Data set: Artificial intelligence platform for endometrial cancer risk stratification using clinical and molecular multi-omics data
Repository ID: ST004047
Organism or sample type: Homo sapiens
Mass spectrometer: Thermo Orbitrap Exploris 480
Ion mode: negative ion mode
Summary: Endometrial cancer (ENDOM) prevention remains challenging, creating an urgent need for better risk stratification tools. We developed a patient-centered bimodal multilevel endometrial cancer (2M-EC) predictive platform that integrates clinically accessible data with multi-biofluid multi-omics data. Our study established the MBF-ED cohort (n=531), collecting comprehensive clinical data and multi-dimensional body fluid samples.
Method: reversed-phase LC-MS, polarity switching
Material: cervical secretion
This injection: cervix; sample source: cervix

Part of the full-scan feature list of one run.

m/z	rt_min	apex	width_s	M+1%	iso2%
73.029	0.08	4.0e5	3	-	-
115.921	0.09	4.6e5	31	-	-
78.959	0.10	9.4e5	6	-	-
78.959	0.25	8.3e5	6	-	-
126.905	0.25	3.4e5	3	-	-
78.959	0.28	9.7e5	10	-	-
73.029	0.29	5.6e5	29	-	-
291.083	0.34	3.4e5	5	-	-
74.025	0.35	5.2e5	4	-	-
78.959	0.43	8.6e5	13	-	-
101.061	0.52	4.5e5	24	7	-
318.995	0.57	8.4e5	3	-	-
176.981	0.57	6.7e5	3	-	-
359.015	0.57	5.8e5	3	-	-
301.026	0.57	4.9e5	3	-	-
254.948	0.57	3.2e5	3	-	-
161.011	0.57	3.0e5	3	-	-
303.023	0.57	2.7e5	3	-	-
400.998	0.58	1.2e6	3	25	-
194.982	0.58	5.7e5	3	-	-
343.037	0.58	4.6e5	3	-	-
325.017	0.58	3.9e5	5	-	-
187.010	0.58	3.4e5	3	-	-
483.003	0.60	6.9e5	3	-	-
435.966	0.60	6.5e5	3	-	-
407.020	0.60	5.7e5	4	-	-
504.980	0.60	4.1e5	2	-	-
489.023	0.60	3.9e5	4	-	-
571.026	0.60	3.8e5	2	-	-
353.963	0.60	3.7e5	3	-	-
529.037	0.61	2.7e6	5	26	17
611.040	0.61	1.8e6	5	31	19
693.043	0.61	1.7e6	5	28	-
366.033	0.61	1.2e6	7	-	-
775.045	0.61	9.3e5	4	41	-
939.053	0.61	4.8e5	3	-	-
70.338	0.62	1.6e6	3	-	-
478.985	0.62	1.3e6	4	-	-
127.001	0.62	1.3e6	7	-	-
791.021	0.62	1.2e6	4	33	-
